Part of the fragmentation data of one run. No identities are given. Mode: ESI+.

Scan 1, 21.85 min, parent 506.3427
70.0296, 2%; 96.0864, 3%; 114.0563, 2%; 123.0235, 28%; 207.9412, 2%; 266.9176, 3%; 271.0467, 3%; 314.3049, 27%; 315.2662, 4%; 315.3082, 100%; 411.1015, 4%; 451.2043, 3%

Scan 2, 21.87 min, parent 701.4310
150.0440, 4%; 184.0730, 29%; 185.0764, 7%; 198.1765, 4%; 221.0845, 6%; 223.0818, 5%; 240.0938, 7%; 301.0628, 4%; 606.8329, 5%; 701.4306, 100%

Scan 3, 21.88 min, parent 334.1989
79.0386, 5%; 81.0693, 6%; 159.8616, 5%; 294.1995, 5%; 334.1981, 100%

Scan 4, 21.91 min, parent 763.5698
184.0730, 1%; 305.2444, 1%; 339.2894, 3%; 361.2714, 3%; 365.2655, 31%; 421.2917, 22%; 617.7474, 1%; 643.5264, 16%; 703.5473, 34%; 763.5679, 100%

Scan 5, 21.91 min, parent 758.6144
95.0854, 3%; 97.1010, 2%; 184.0730, 20%; 247.2416, 2%; 265.2523, 8%; 339.2891, 100%; 381.2996, 10%; 399.3101, 4%; 603.5333, 40%

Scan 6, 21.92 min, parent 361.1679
73.0465, 4%; 81.0694, 7%; 83.0854, 4%; 95.0854, 4%; 129.0180, 4%; 162.9757, 3%; 184.2347, 4%; 194.9957, 5%; 197.0112, 12%; 198.9913, 4%; 210.9910, 11%; 213.0059, 23%; 214.9850, 16%; 229.0009, 100%; 230.9801, 6%; 247.0106, 5%; 279.0891, 14%; 295.0850, 13%; 297.0641, 4%

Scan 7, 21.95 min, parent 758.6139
86.0964, 3%; 95.0851, 2%; 125.0001, 2%; 184.0732, 100%; 185.0757, 4%; 239.2379, 4%; 265.2545, 3%; 339.2904, 28%; 339.3317, 2%; 340.2937, 38%; 341.2964, 20%; 382.3050, 4%; 383.3023, 3%; 401.3177, 2%; 603.5403, 3%; 604.5415, 7%; 605.5443, 30%

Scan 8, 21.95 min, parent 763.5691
120.0599, 15%; 184.0730, 22%; 243.8902, 20%; 365.2646, 19%; 366.2701, 33%; 368.3532, 18%; 422.2983, 27%; 645.5338, 32%; 705.5532, 100%

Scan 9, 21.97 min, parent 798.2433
79.3491, 3%; 82.3391, 3%; 86.0963, 7%; 181.5620, 6%; 181.5815, 37%; 184.0728, 100%; 572.0121, 21%

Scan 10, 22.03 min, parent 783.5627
86.0961, 4%; 124.9995, 2%; 184.0731, 100%; 185.0764, 32%; 186.0776, 23%; 187.0804, 3%

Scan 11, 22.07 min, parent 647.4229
75.0633, 5%; 184.0725, 59%; 366.3772, 5%; 479.2348, 22%; 535.2958, 69%; 541.3463, 5%; 591.3586, 83%; 647.4208, 100%

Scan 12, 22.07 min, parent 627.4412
73.0467, 7%; 221.0829, 13%; 222.0847, 8%; 223.0605, 7%; 224.0649, 6%; 225.0425, 11%; 240.0929, 7%; 241.0910, 7%; 302.0611, 8%; 355.0692, 13%; 355.2166, 7%; 356.0700, 15%; 375.1942, 8%; 431.2575, 62%; 449.3042, 18%; 461.3043, 100%; 471.3258, 9%; 487.3200, 37%; 515.3120, 10%; 527.3871, 17%; 543.3848, 10%; 571.3773, 89%

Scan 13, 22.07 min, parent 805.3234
86.0964, 4%; 124.9998, 2%; 184.0731, 100%; 185.0764, 13%; 267.2679, 50%; 310.2736, 11%

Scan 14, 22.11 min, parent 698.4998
109.1008, 2%; 119.0854, 12%; 149.0446, 3%; 221.0841, 6%; 225.0428, 4%; 239.0948, 5%; 252.2684, 15%; 254.2470, 2%; 264.2685, 100%; 267.2686, 2%; 272.2585, 4%; 282.2790, 6%; 295.1038, 4%; 299.0611, 3%; 369.1228, 3%; 413.3270, 3%; 506.4924, 5%; 518.4931, 26%; 520.5078, 7%; 536.5034, 6%

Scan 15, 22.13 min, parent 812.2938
154.1679, 2%; 184.0733, 14%; 314.3035, 3%; 697.2397, 2%; 812.2913, 100%

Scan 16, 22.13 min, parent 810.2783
184.0726, 56%; 203.8566, 6%; 235.7382, 5%; 377.8992, 6%; 810.2770, 100%

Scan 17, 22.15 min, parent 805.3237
86.0963, 5%; 125.0001, 3%; 184.0731, 100%; 185.0766, 30%; 186.0774, 16%; 267.2682, 4%; 268.2707, 6%; 268.3005, 3%; 292.8123, 2%; 490.0455, 9%; 534.0385, 5%; 653.2256, 2%; 772.3004, 5%

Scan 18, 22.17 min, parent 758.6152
86.0963, 3%; 184.0732, 100%; 265.2520, 3%; 339.2903, 19%; 381.3008, 3%; 603.5377, 23%

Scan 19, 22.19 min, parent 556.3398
62.0235, 4%; 314.3054, 35%; 315.2658, 3%; 315.3084, 100%

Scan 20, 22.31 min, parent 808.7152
86.0963, 4%; 124.9999, 3%; 184.0730, 89%; 185.0762, 4%; 186.0772, 3%; 362.3380, 2%; 469.3645, 100%

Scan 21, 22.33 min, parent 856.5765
86.0962, 4%; 184.0732, 100%; 185.0768, 7%; 186.0770, 3%; 430.8568, 3%; 464.3064, 3%; 528.6187, 3%; 600.9833, 3%; 694.5375, 3%; 856.5768, 63%

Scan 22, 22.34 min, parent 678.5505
86.0962, 3%; 184.0733, 100%; 185.0765, 29%; 186.0776, 26%; 187.0808, 4%

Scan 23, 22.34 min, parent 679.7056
184.0736, 2%; 340.3097, 2%; 340.3569, 53%; 341.3603, 100%; 342.3636, 51%; 498.4866, 3%; 622.4780, 2%

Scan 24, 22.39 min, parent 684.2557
72.0913, 5%; 73.0467, 18%; 91.0571, 12%; 149.0445, 15%; 151.9378, 5%; 221.0848, 17%; 225.0422, 17%; 239.0941, 17%; 264.2678, 16%; 265.2712, 25%; 266.2762, 7%; 281.0521, 11%; 285.0092, 29%; 299.0620, 18%; 335.9833, 6%; 341.0186, 24%; 355.0699, 100%; 355.1160, 7%; 359.0284, 89%; 429.0888, 54%; 590.7379, 6%

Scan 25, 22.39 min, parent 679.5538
86.0965, 4%; 184.0732, 100%; 185.0766, 31%; 186.0777, 28%; 187.0809, 8%; 340.3572, 72%

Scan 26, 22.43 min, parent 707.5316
86.0959, 4%; 184.0732, 100%; 185.0765, 40%; 186.0777, 34%; 187.0807, 4%; 660.7435, 2%

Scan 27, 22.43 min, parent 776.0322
86.0963, 23%; 124.8683, 6%; 146.9817, 48%; 184.0729, 12%; 285.2423, 7%; 355.0724, 8%; 370.1495, 6%; 384.7764, 15%; 426.8251, 6%; 468.8698, 9%; 490.1407, 6%; 510.9140, 19%; 514.8355, 10%; 542.9033, 13%; 591.9403, 7%; 593.4544, 100%; 605.9970, 6%; 717.4440, 25%

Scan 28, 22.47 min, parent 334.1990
81.0697, 8%; 95.0852, 5%; 259.8155, 6%; 334.1989, 100%

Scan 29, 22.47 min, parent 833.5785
86.0962, 5%; 124.9992, 3%; 184.0732, 100%; 185.0766, 31%; 186.0777, 18%

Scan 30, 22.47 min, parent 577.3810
184.0725, 5%; 207.2500, 2%; 403.6613, 3%; 409.1904, 7%; 410.1963, 12%; 463.2577, 2%; 465.2552, 33%; 466.2580, 100%; 521.3165, 5%; 522.3206, 42%

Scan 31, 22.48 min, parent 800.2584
74.0480, 4%; 81.0182, 5%; 86.0965, 8%; 124.0366, 11%; 184.0732, 100%; 185.0765, 10%; 510.7104, 4%; 521.8684, 5%; 556.0146, 9%; 557.0266, 14%; 586.0316, 7%; 617.4564, 8%

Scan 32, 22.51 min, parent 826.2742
86.0961, 14%; 146.9812, 24%; 184.0727, 33%; 185.0757, 3%; 250.7265, 3%; 493.7197, 3%; 621.4877, 7%; 643.4695, 52%; 643.5812, 4%; 767.4640, 8%; 826.2724, 100%

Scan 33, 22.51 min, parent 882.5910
98.0691, 3%; 100.9347, 3%; 184.0557, 4%; 184.0726, 29%; 196.2028, 3%; 225.2414, 3%; 326.3047, 3%; 386.3361, 4%; 468.8311, 3%; 475.0204, 3%; 724.1701, 3%; 882.5883, 100%

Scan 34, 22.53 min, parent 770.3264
86.0962, 2%; 184.0728, 37%; 185.0762, 4%; 314.3051, 100%; 371.0086, 2%; 399.0044, 2%; 419.0106, 12%; 439.0169, 6%; 587.4654, 2%

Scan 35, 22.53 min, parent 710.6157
86.0963, 3%; 108.1058, 3%; 119.0856, 5%; 140.8632, 3%; 184.0731, 100%; 185.0766, 15%; 288.2588, 3%; 331.8371, 3%; 449.4229, 4%; 477.9433, 3%

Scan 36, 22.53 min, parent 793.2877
86.0964, 6%; 100.0757, 2%; 124.9996, 3%; 126.0160, 2%; 146.9815, 13%; 162.9550, 4%; 184.0731, 100%; 185.0763, 13%; 193.0334, 2%; 479.7759, 2%; 524.0433, 3%; 669.4880, 11%

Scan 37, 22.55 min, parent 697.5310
86.0959, 18%; 93.0661, 2%; 133.0634, 4%; 146.9810, 18%; 184.0724, 7%; 235.1636, 2%; 245.8622, 2%; 474.4709, 2%; 514.3687, 3%; 514.4589, 100%; 514.5470, 3%; 638.3396, 4%; 638.4516, 36%; 697.5246, 10%

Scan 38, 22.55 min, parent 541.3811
104.1065, 11%; 164.1033, 3%; 184.0728, 4%; 243.0181, 4%; 373.1915, 3%; 374.1959, 10%; 429.2546, 28%; 430.1902, 4%; 430.2577, 100%; 483.2435, 3%; 485.3191, 8%; 486.3204, 54%

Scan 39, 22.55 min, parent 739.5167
78.9601, 2%; 86.0962, 30%; 125.0000, 4%; 146.9817, 2%; 162.9555, 45%; 184.0731, 100%; 185.0767, 10%; 458.4131, 2%; 556.4533, 9%; 598.4943, 5%; 680.4464, 23%; 680.5449, 2%; 739.5261, 8%

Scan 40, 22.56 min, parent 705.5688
86.0962, 4%; 184.0732, 100%; 185.0765, 24%; 186.0777, 14%; 187.0809, 4%

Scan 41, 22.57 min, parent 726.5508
86.0961, 42%; 87.0995, 6%; 89.9511, 5%; 146.9811, 68%; 148.9852, 5%; 184.0726, 72%; 382.8538, 5%; 490.1327, 6%; 521.4565, 19%; 541.4783, 44%; 542.4811, 43%; 543.4833, 100%; 666.4755, 15%; 667.4733, 43%

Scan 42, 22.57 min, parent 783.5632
86.0962, 6%; 124.9997, 3%; 184.0732, 100%; 185.0766, 27%; 186.0776, 16%; 187.0804, 2%

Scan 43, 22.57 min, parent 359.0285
73.0465, 100%; 74.0461, 21%; 74.0501, 11%; 75.0258, 2%; 91.0570, 57%; 92.0566, 11%; 325.9865, 20%; 342.0181, 45%; 343.9972, 11%; 345.9762, 10%

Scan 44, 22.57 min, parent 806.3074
86.0962, 6%; 124.9997, 3%; 184.0731, 100%; 185.0767, 14%

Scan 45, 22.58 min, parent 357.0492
73.0465, 100%; 75.0258, 3%; 75.0434, 4%; 91.0569, 66%; 93.0537, 4%; 270.9747, 2%; 285.0092, 3%; 287.0064, 9%; 324.9859, 10%; 341.0173, 8%; 342.9971, 4%

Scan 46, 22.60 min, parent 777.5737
86.0962, 6%; 124.9997, 3%; 146.9815, 6%; 184.0731, 100%; 185.0765, 29%; 186.0776, 21%; 187.0807, 3%; 594.4590, 10%; 777.5722, 3%

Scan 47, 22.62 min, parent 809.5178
86.0963, 5%; 184.0729, 100%; 185.0762, 14%; 222.0885, 6%; 354.1292, 2%; 549.4857, 22%; 551.3495, 3%

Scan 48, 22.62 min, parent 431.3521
73.0464, 84%; 74.0459, 6%; 75.0432, 12%; 91.0568, 55%; 93.0538, 8%; 149.0441, 54%; 150.0445, 10%; 151.0411, 18%; 165.0902, 12%; 166.0936, 13%; 167.0545, 31%; 167.0699, 24%; 168.0550, 6%; 169.0518, 12%; 225.0420, 6%; 227.0395, 6%; 326.9842, 11%; 343.0154, 33%; 344.9940, 7%; 359.0278, 18%; 360.0281, 12%; 361.0260, 100%

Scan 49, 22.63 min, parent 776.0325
86.0965, 7%; 146.9810, 5%; 184.0728, 100%; 185.0762, 17%; 186.0779, 6%; 223.0380, 4%; 240.9742, 3%; 318.8862, 4%; 355.0658, 5%; 356.7802, 7%; 384.7754, 13%; 408.9749, 3%; 426.8215, 8%; 441.8080, 4%; 468.8678, 9%; 510.9162, 17%; 514.8396, 5%; 542.9063, 9%; 578.9315, 5%; 591.9371, 5%; 593.4558, 6%; 605.9899, 6%

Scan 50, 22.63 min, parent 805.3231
86.0961, 7%; 124.9994, 3%; 146.9812, 3%; 184.0727, 100%; 185.0761, 14%; 267.2678, 52%; 310.2737, 18%; 622.4802, 5%

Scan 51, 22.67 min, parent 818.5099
86.0963, 19%; 103.1399, 7%; 124.9993, 7%; 146.8442, 6%; 162.9553, 27%; 184.0730, 100%; 759.4411, 21%

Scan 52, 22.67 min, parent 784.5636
86.0963, 3%; 184.0732, 100%; 185.0766, 22%; 186.0777, 19%; 187.0810, 4%

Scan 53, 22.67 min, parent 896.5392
86.0962, 19%; 184.0733, 24%; 204.1552, 6%; 415.2215, 20%; 427.2223, 92%; 433.2334, 35%; 464.3127, 8%; 486.2924, 7%; 539.2150, 100%; 548.7352, 7%; 598.2902, 14%; 626.2001, 7%; 827.7410, 7%; 837.4681, 23%

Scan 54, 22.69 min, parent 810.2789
86.0963, 5%; 170.9973, 4%; 184.0729, 100%; 185.0760, 6%; 186.0769, 5%; 426.2626, 4%; 549.4848, 6%; 550.4921, 22%; 574.8728, 4%; 810.2823, 11%

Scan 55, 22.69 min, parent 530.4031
86.0964, 3%; 102.1274, 3%; 104.1067, 65%; 105.1100, 14%; 184.0730, 100%; 185.0762, 23%; 369.2985, 8%; 512.3919, 5%; 530.4036, 15%

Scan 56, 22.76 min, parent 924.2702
91.0571, 5%; 149.0445, 8%; 167.0553, 5%; 221.0841, 4%; 223.0634, 11%; 225.0425, 7%; 239.0947, 4%; 268.9779, 5%; 281.0511, 10%; 285.0096, 30%; 297.0823, 2%; 299.0617, 28%; 341.0181, 15%; 342.9984, 3%; 344.9760, 2%; 355.0699, 100%; 359.0285, 53%; 371.1013, 13%; 373.0803, 3%; 415.0365, 4%; 429.0890, 24%

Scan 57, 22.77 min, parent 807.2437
86.0965, 4%; 184.0731, 100%; 185.0763, 13%; 230.2111, 18%

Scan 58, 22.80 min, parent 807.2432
86.0961, 5%; 125.0000, 2%; 184.0731, 100%; 185.0764, 18%; 186.0776, 8%; 230.2114, 2%; 231.2143, 3%

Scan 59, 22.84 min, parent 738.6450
86.0962, 5%; 124.9997, 3%; 184.0731, 100%; 185.0764, 24%; 186.0776, 11%

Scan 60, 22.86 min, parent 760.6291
86.0963, 9%; 146.9816, 9%; 184.0732, 100%; 185.0766, 11%; 186.0780, 10%; 187.0814, 3%; 577.5629, 38%; 701.5531, 5%; 760.6225, 4%

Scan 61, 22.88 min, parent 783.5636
86.0962, 6%; 102.1276, 4%; 124.9995, 3%; 184.0731, 100%; 185.0764, 34%; 186.0775, 21%; 212.1048, 5%; 783.5658, 2%

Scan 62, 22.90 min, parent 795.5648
86.0962, 10%; 125.0000, 2%; 162.9554, 7%; 184.0731, 100%; 185.0765, 32%; 186.0777, 21%; 187.0805, 2%; 736.4474, 2%

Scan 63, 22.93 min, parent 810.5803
86.0961, 6%; 124.9996, 2%; 184.0730, 100%; 185.0762, 32%; 186.0775, 30%; 187.0807, 7%

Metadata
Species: Homo sapiens
Instrument: Orbitrap Eclipse
This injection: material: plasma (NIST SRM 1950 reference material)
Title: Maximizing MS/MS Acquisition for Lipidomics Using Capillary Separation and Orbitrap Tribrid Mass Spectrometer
